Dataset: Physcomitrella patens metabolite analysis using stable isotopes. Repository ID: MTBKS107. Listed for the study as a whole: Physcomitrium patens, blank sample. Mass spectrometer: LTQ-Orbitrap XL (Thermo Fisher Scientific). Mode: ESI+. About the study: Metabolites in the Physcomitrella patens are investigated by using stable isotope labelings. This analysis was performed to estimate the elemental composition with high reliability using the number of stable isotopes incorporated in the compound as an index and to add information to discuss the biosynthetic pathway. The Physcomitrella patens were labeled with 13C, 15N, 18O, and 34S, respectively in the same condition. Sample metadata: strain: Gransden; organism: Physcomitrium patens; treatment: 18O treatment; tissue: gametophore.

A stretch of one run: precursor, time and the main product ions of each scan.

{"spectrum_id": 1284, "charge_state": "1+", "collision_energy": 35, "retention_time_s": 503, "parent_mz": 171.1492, "ions": [[91.1181, 0.021], [95.1169, 0.043], [125.1153, 0.159], [127.1156, 0.025], [139.0004, 0.060], [141.0762, 0.124], [143.1474, 0.093], [151.1857, 0.036], [153.1844, 1.000]]}

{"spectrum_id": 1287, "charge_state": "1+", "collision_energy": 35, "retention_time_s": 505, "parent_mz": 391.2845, "ions": [[149.0771, 1.000], [167.0667, 0.218], [278.3434, 0.050], [279.0870, 0.260], [373.0872, 0.025]]}

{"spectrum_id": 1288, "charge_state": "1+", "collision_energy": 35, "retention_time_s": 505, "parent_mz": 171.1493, "ions": [[90.9462, 0.033], [95.1240, 0.035], [99.0587, 0.043], [101.1236, 0.250], [111.1217, 0.086], [127.1292, 0.050], [130.1707, 0.089], [141.0717, 0.037], [143.0509, 0.196], [153.1624, 1.000], [153.9353, 0.087], [158.9473, 0.030]]}

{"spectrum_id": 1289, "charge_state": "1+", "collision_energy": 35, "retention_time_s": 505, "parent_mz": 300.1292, "ions": [[121.0841, 1.000], [243.8584, 0.038], [254.2239, 0.024], [258.7500, 0.026], [281.9686, 0.264], [282.8459, 0.953]]}

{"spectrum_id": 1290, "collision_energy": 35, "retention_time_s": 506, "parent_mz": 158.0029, "ions": [[107.0480, 0.293], [117.0176, 1.000], [140.1582, 0.024]]}

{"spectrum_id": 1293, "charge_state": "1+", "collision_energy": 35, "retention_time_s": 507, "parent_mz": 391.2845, "ions": [[149.0367, 1.000], [167.0766, 0.221], [260.0574, 0.044], [278.8325, 0.267]]}

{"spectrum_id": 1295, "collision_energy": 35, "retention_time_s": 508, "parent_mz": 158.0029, "ions": [[107.0570, 0.321], [117.0121, 1.000], [140.1134, 0.027]]}

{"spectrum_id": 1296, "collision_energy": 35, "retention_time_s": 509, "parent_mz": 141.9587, "ions": [[98.0545, 1.000], [113.9538, 0.107]]}

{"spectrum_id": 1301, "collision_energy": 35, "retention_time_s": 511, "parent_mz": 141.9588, "ions": [[98.0225, 1.000], [113.9881, 0.113]]}

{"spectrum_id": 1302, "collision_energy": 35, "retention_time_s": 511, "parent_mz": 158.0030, "ions": [[107.0407, 0.330], [117.0361, 1.000], [140.0826, 0.028]]}

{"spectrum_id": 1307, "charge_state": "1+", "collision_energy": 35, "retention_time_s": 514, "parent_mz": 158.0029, "ions": [[107.0440, 0.303], [114.0461, 0.023], [117.0247, 1.000], [140.1343, 0.024]]}

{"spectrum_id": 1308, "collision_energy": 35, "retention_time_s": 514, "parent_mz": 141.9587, "ions": [[98.0524, 1.000], [113.9973, 0.114]]}

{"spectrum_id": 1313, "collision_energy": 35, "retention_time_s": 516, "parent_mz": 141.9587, "ions": [[97.9954, 1.000], [114.0572, 0.112]]}

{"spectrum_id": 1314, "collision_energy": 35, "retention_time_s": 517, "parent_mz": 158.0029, "ions": [[107.1058, 0.273], [116.9717, 1.000], [140.0536, 0.022]]}

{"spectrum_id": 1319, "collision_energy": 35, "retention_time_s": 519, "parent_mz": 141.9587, "ions": [[98.0316, 1.000], [114.0148, 0.110]]}

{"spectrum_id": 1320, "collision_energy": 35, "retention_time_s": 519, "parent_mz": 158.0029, "ions": [[107.0888, 0.310], [117.0213, 1.000]]}

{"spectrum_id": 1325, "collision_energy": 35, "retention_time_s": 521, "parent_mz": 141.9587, "ions": [[98.0143, 1.000], [114.0650, 0.097]]}

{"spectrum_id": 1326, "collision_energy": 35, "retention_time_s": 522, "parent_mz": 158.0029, "ions": [[107.0744, 0.298], [117.0403, 1.000], [140.0612, 0.020]]}

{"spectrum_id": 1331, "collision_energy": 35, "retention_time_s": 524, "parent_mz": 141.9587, "ions": [[98.0301, 1.000], [114.0387, 0.106]]}

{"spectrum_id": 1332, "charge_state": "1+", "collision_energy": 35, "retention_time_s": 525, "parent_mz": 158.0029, "ions": [[107.0507, 0.322], [117.0087, 1.000], [140.1077, 0.024]]}

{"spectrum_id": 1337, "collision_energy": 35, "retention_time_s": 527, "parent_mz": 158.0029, "ions": [[107.0090, 0.307], [117.0114, 1.000], [140.1872, 0.032]]}

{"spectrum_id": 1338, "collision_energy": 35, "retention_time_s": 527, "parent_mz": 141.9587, "ions": [[98.0035, 1.000], [114.0206, 0.101]]}

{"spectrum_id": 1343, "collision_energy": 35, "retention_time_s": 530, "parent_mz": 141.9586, "ions": [[98.0257, 1.000], [114.0975, 0.102], [124.1084, 0.023]]}

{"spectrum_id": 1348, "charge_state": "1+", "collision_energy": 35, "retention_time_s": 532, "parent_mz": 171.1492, "ions": [[72.0916, 0.147], [89.1031, 1.000], [153.1680, 0.076]]}

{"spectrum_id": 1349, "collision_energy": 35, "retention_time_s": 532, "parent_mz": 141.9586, "ions": [[98.0577, 1.000], [113.9880, 0.118]]}

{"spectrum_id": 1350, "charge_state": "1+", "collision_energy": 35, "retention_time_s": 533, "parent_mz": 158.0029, "ions": [[107.0193, 0.294], [114.0409, 0.021], [117.0197, 1.000], [140.0175, 0.028]]}

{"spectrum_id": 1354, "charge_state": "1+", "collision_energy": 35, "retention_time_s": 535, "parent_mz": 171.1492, "ions": [[89.0954, 1.000], [153.0858, 0.064]]}

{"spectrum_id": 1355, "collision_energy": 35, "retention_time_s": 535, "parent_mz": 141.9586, "ions": [[98.0261, 1.000], [114.0137, 0.107]]}

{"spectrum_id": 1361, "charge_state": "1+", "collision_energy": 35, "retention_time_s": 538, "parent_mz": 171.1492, "ions": [[83.0833, 0.092], [85.0387, 0.024], [99.0125, 0.047], [107.1042, 0.033], [116.1531, 0.030], [125.1273, 0.096], [127.0830, 0.081], [127.9513, 0.031], [130.0079, 0.198], [139.0247, 0.147], [143.1415, 0.185], [148.0426, 0.033], [150.0459, 0.036], [150.8166, 0.050], [153.0983, 1.000], [154.1833, 0.039], [156.1828, 0.041], [162.8057, 0.030]]}

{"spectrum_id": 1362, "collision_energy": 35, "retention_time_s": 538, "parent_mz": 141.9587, "ions": [[98.0207, 1.000], [114.0070, 0.102]]}

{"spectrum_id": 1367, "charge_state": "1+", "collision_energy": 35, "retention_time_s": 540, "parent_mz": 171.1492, "ions": [[72.0936, 1.000], [125.1084, 0.054], [139.0321, 0.038], [141.0272, 0.056], [143.1844, 0.056], [153.1772, 0.642]]}

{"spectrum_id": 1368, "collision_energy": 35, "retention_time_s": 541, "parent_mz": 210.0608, "ions": [[174.9094, 0.081], [192.1582, 0.196], [192.9787, 1.000], [193.9979, 0.083]]}

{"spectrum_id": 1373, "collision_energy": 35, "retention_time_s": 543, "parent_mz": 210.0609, "ions": [[174.9429, 0.090], [192.2457, 0.209], [192.9850, 1.000], [194.0154, 0.072]]}

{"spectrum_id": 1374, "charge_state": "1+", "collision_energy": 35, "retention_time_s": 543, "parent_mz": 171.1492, "ions": [[89.1197, 1.000], [135.0234, 0.026], [153.0595, 0.108]]}

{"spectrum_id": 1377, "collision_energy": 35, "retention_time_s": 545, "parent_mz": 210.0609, "ions": [[174.9978, 0.089], [192.9392, 1.000], [194.0733, 0.052]]}

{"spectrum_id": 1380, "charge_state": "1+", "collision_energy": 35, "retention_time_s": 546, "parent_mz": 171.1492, "ions": [[89.1096, 1.000], [153.1361, 0.087]]}

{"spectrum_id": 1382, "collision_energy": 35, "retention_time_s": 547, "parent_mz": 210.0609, "ions": [[174.9998, 0.081], [191.0766, 0.172], [192.1660, 0.219], [192.9731, 1.000], [194.0436, 0.041], [195.0426, 0.024]]}

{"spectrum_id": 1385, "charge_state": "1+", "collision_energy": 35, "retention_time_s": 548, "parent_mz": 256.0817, "ions": [[124.0845, 1.000], [220.8078, 0.024], [237.8669, 0.038]]}

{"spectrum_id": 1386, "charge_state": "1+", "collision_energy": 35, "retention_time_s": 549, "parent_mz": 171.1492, "ions": [[89.1152, 1.000]]}

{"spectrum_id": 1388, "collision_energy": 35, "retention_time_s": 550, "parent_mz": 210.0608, "ions": [[174.9889, 0.074], [191.0822, 0.148], [192.1478, 0.192], [193.0135, 1.000], [194.0488, 0.039], [195.0316, 0.024]]}

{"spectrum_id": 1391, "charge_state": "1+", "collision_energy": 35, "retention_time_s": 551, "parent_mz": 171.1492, "ions": [[98.8524, 0.026], [113.0155, 0.064], [127.9742, 0.038], [129.8897, 0.271], [135.1649, 0.191], [139.1560, 0.033], [141.1262, 0.072], [143.0356, 0.162], [153.1295, 1.000], [154.1536, 0.093], [162.8086, 0.088]]}

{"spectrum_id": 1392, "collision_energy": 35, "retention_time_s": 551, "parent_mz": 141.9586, "ions": [[98.0549, 1.000], [114.0378, 0.102]]}

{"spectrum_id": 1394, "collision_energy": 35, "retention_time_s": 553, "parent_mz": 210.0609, "ions": [[174.9276, 0.075], [191.0736, 0.161], [192.1217, 0.196], [192.9859, 1.000], [194.0422, 0.038], [194.9732, 0.024]]}

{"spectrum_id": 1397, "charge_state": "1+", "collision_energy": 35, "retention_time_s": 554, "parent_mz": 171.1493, "ions": [[72.0693, 1.000], [83.0762, 0.049], [125.0962, 0.031], [139.1638, 0.066], [141.0779, 0.027], [142.8708, 0.090], [153.1599, 0.606], [162.8105, 0.044]]}

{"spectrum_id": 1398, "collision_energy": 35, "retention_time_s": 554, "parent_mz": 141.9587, "ions": [[98.0440, 1.000], [113.9507, 0.099]]}

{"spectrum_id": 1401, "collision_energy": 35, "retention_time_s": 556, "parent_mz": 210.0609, "ions": [[174.9205, 0.096], [193.0432, 1.000], [194.1109, 0.086]]}

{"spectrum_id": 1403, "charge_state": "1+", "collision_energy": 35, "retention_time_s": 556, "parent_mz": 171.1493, "ions": [[72.0778, 0.152], [89.1229, 1.000], [153.1053, 0.061]]}

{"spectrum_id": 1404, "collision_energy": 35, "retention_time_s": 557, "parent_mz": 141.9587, "ions": [[98.0382, 1.000], [113.9908, 0.100]]}

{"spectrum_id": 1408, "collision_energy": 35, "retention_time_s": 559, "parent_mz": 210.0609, "ions": [[174.9417, 0.088], [192.1285, 0.231], [192.9067, 1.000], [194.0551, 0.093]]}

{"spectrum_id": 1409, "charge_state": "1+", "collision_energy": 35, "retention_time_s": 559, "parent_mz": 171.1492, "ions": [[72.0600, 1.000], [113.1291, 0.054], [124.9276, 0.105], [126.0605, 0.035], [127.1285, 0.033], [129.0529, 0.050], [130.0337, 0.088], [135.0989, 0.115], [143.0584, 0.067], [153.1385, 0.387], [154.1364, 0.039]]}

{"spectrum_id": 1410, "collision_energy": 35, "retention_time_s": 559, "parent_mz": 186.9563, "ions": [[88.0630, 0.103], [97.0871, 0.195], [99.0255, 0.028], [115.0268, 0.337], [124.9980, 0.311], [129.0293, 0.129], [135.9832, 0.030], [141.0778, 0.105], [142.9956, 0.322], [145.9411, 1.000], [159.0089, 0.029], [163.9235, 0.150], [169.0761, 0.103]]}

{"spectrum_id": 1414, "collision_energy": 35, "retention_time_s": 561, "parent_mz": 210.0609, "ions": [[174.9564, 0.110], [193.0137, 1.000], [194.0975, 0.128]]}

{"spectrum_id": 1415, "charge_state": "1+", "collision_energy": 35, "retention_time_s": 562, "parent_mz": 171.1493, "ions": [[73.0980, 0.173], [85.0564, 0.030], [99.0461, 0.023], [126.1191, 0.049], [127.1470, 0.099], [130.0630, 0.216], [139.0843, 0.058], [141.0340, 0.026], [143.0824, 0.180], [148.0920, 0.023], [149.9061, 0.045], [153.1531, 1.000], [158.9037, 0.036]]}

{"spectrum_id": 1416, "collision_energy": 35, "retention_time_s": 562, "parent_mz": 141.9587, "ions": [[98.0352, 1.000], [114.1137, 0.100]]}

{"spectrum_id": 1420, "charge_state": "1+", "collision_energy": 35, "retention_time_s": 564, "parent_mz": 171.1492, "ions": [[72.0830, 0.152], [89.0981, 1.000], [153.0543, 0.077]]}

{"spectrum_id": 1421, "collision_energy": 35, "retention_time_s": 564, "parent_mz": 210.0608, "ions": [[174.9897, 0.070], [192.0863, 0.327], [192.9642, 1.000], [194.1093, 0.149]]}

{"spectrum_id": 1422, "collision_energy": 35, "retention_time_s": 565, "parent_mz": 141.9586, "ions": [[98.0200, 1.000], [114.1268, 0.085]]}

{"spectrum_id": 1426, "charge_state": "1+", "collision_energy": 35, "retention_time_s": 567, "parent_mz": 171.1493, "ions": [[57.0676, 0.106], [109.0833, 0.052], [125.0702, 0.088], [126.9767, 0.025], [129.1730, 0.054], [130.9088, 0.022], [138.9144, 0.046], [141.1132, 0.029], [143.0741, 0.151], [150.0817, 0.048], [153.1679, 1.000]]}

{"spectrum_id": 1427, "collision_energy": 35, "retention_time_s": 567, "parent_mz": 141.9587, "ions": [[98.0244, 1.000], [114.0272, 0.120]]}

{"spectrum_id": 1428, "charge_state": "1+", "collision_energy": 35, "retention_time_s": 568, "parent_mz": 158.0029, "ions": [[107.1031, 0.306], [112.0420, 0.020], [116.9994, 1.000], [140.1062, 0.026]]}
